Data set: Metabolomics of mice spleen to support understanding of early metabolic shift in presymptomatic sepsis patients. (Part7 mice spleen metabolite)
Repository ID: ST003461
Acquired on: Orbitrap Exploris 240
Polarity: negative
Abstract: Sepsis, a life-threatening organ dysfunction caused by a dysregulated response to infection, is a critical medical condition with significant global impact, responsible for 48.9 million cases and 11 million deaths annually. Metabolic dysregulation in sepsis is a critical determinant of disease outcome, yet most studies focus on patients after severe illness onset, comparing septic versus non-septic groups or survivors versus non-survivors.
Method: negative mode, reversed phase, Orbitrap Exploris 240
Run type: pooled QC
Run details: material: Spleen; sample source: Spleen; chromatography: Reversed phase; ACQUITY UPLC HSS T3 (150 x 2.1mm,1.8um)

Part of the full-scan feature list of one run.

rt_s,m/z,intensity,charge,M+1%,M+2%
399,555.315,1.4e5,-,-,-
399,373.123,1.4e5,-,-,-
399,390.204,2.5e5,1,22,-
399,334.123,2.1e5,1,20,-
399,440.202,1.3e5,-,-,-
399,229.119,5.4e4,-,-,-
400,326.209,4.7e5,1,19,-
400,391.220,3.8e5,1,18,-
400,292.130,2.4e5,-,-,-
400,428.288,2.4e5,-,-,-
400,366.198,2.3e5,-,-,-
400,279.084,2.1e5,-,-,-
400,316.188,2.0e5,-,-,-
400,598.271,1.7e5,-,-,-
400,360.196,1.6e5,-,-,-
400,520.255,1.3e5,-,-,-
400,159.066,1.1e5,-,-,-
400,414.186,1.1e5,-,-,-
400,494.223,1.0e5,-,-,-
400,428.149,9.8e4,-,-,-
400,454.097,9.5e4,-,-,-
400,387.207,9.4e4,-,-,-
400,484.278,8.7e4,-,-,-
400,418.120,8.4e4,-,-,-
400,441.236,8.2e4,-,-,-
400,260.104,7.5e4,-,-,-
400,904.960,7.1e4,-,-,-
400,464.199,6.2e4,-,-,-
400,474.190,6.1e4,-,-,-
400,645.420,5.8e4,-,-,-
400,373.188,4.6e5,1,24,-
400,241.119,2.5e5,-,-,-
400,380.230,1.2e5,-,-,-
400,396.212,1.0e5,-,-,-
400,344.183,8.2e4,-,-,-
400,590.357,6.9e4,-,-,-
400,355.112,5.6e4,-,-,-
401,954.802,2.1e5,3,170,-
401,357.165,2.0e5,-,-,-
401,916.460,1.3e5,3,182,-
401,343.096,1.2e5,-,-,-
401,311.159,1.1e5,-,-,-
401,883.936,9.3e4,2,127,-
401,379.147,5.8e4,-,-,-
401,564.265,5.6e4,-,-,-
402,378.065,4.7e5,-,-,-
402,380.062,1.5e5,-,-,-
402,368.036,1.1e5,-,-,-
402,370.033,8.8e4,-,-,-
402,330.204,4.0e5,1,17,-
402,430.006,3.1e5,1,17,32
402,125.873,3.0e5,-,-,-
402,364.188,2.7e5,-,-,-
402,444.197,2.3e5,-,-,-
402,409.106,2.1e5,-,-,-
402,395.037,9.3e4,-,-,-
402,363.099,8.8e4,-,-,-
402,341.935,7.7e4,-,-,-
402,478.181,7.7e4,-,-,-
403,835.397,7.2e4,-,-,-
404,412.165,6.6e4,-,-,-
404,405.251,2.9e5,1,20,-
404,316.167,2.8e5,-,-,-
404,121.029,1.5e5,-,-,-
404,490.181,1.2e5,-,-,-
404,256.955,7.7e4,-,-,-
404,545.253,7.0e4,-,-,-
404,371.230,6.9e4,-,-,-
404,580.771,6.1e4,2,72,-
404,331.907,6.1e4,-,-,-
405,492.197,1.3e5,-,-,-
405,452.238,1.0e5,-,-,-
405,334.178,9.5e4,-,-,-
405,401.241,9.3e4,-,-,-
405,227.104,8.7e4,-,-,-
405,374.222,7.2e4,-,-,-
405,300.136,6.5e4,-,-,-
405,275.105,6.0e4,-,-,-
405,359.055,6.0e4,-,-,-
405,327.118,5.8e4,-,-,-
405,350.172,5.7e4,-,-,-
406,243.135,2.7e5,-,-,-
406,399.261,1.9e5,1,20,-
406,320.162,1.8e5,-,-,-
406,205.840,1.2e5,-,-,-
406,357.128,1.1e5,-,-,-
406,219.846,1.0e5,-,-,-
406,197.902,6.9e4,-,-,-
406,660.279,2.2e5,1,42,-
406,402.021,1.8e5,-,-,-
406,229.874,1.6e5,-,-,-
406,307.130,1.5e5,-,-,-
406,391.149,1.3e5,-,-,-
406,404.018,1.2e5,1,35,-
406,377.081,1.1e5,-,-,-
406,345.143,1.1e5,-,-,-
406,372.214,1.0e5,-,-,-
406,555.320,8.1e4,-,-,-
406,413.131,6.7e4,-,-,-
407,160.842,3.3e5,-,-,-
407,162.839,3.3e5,-,-,-
407,170.871,2.8e5,-,-,-
407,172.868,1.9e5,-,-,-
407,187.861,1.1e5,-,-,-
407,164.836,1.0e5,-,-,-
407,189.858,8.0e4,-,-,-
407,331.141,7.0e4,-,-,-
407,270.971,6.2e4,-,-,-
407,305.118,6.0e4,-,-,-
408,513.255,3.2e5,1,22,-
408,132.868,2.0e5,-,-,-
408,183.848,1.8e5,-,-,-
408,185.845,1.5e5,-,-,-
408,134.865,1.3e5,-,-,-
408,435.238,1.2e5,-,-,-
408,344.219,1.1e5,-,-,-
408,462.257,9.3e4,-,-,-
408,170.833,6.3e4,-,-,-
408,383.230,6.1e4,-,-,-
408,136.863,5.8e4,-,-,-
408,126.881,3.0e5,-,-,-
408,201.889,9.3e4,-,-,-
408,238.858,7.1e4,-,-,-
408,221.843,6.8e4,-,-,-
408,231.871,5.7e4,-,-,-
409,293.114,2.3e5,-,-,-
409,364.201,1.1e5,-,-,-
409,461.090,8.4e4,-,-,-
409,348.157,6.4e4,-,-,-
410,357.214,1.8e5,1,18,-
410,271.065,6.6e4,-,-,-
410,402.021,4.5e5,1,40,52
410,330.204,2.8e5,-,-,-
410,606.388,1.5e5,-,-,-
410,428.202,1.3e5,-,-,-
410,410.054,9.6e4,-,-,-
410,531.186,8.2e4,-,-,-
410,563.124,7.3e4,-,-,-
411,377.081,4.7e5,1,20,38
411,345.143,4.4e5,1,19,-
411,886.394,2.6e5,-,-,-
411,367.052,2.5e5,-,-,-
411,413.131,1.9e5,1,25,-
411,445.068,1.9e5,-,-,-
411,420.083,1.8e5,-,-,-
411,418.084,1.6e5,-,-,-
411,313.132,1.6e5,-,-,-
411,435.056,1.3e5,-,-,-
411,405.024,1.3e5,-,-,-
411,406.084,1.3e5,-,-,-
411,523.011,1.2e5,-,-,-
411,563.194,1.2e5,-,-,-
411,490.066,1.2e5,-,-,-
411,376.073,1.2e5,-,-,-
411,230.140,1.0e5,-,-,-
411,393.125,1.0e5,-,-,-
411,513.056,1.0e5,-,-,-
411,609.236,9.4e4,-,-,-
411,903.496,8.7e4,2,79,-
411,321.163,8.6e4,-,-,-
411,590.999,8.1e4,-,-,-
411,425.027,7.7e4,-,-,-
411,340.151,7.0e4,-,-,-
411,381.076,6.8e4,-,-,-
411,407.114,6.4e4,-,-,-
411,362.133,6.2e4,-,-,-
411,369.049,6.1e4,-,-,-
411,366.044,5.8e4,-,-,-
411,426.034,5.5e4,-,-,-
412,692.256,3.7e5,1,39,-
412,614.239,3.3e5,1,35,39
412,300.193,3.2e5,1,16,-
412,641.258,3.0e5,-,-,-
412,578.263,1.7e5,-,-,-
412,637.245,1.6e5,1,42,-
412,570.221,1.4e5,-,-,-
412,498.341,1.3e5,-,-,-
412,673.314,1.1e5,-,-,-
412,357.948,1.0e5,-,-,-
412,236.979,9.6e4,-,-,-
412,713.157,7.6e4,-,-,-
412,414.186,7.2e4,-,-,-
412,723.185,6.7e4,-,-,-
412,328.995,6.3e4,-,-,-
412,937.459,2.5e5,1,63,-
412,340.224,2.0e5,1,19,-
412,311.943,9.1e4,-,-,-
412,301.914,7.8e4,-,-,-
412,347.919,7.5e4,-,-,-
412,329.953,6.5e4,-,-,-
413,844.446,7.5e4,2,105,-
414,350.151,2.0e5,-,-,-
414,673.818,1.1e5,2,51,-
414,371.230,9.3e4,-,-,-
414,362.208,8.4e4,-,-,-
414,545.252,4.5e5,1,31,-
414,357.128,2.4e5,1,16,-
414,289.141,1.9e5,-,-,-
414,123.902,1.1e5,-,-,-
414,243.135,9.4e4,-,-,-
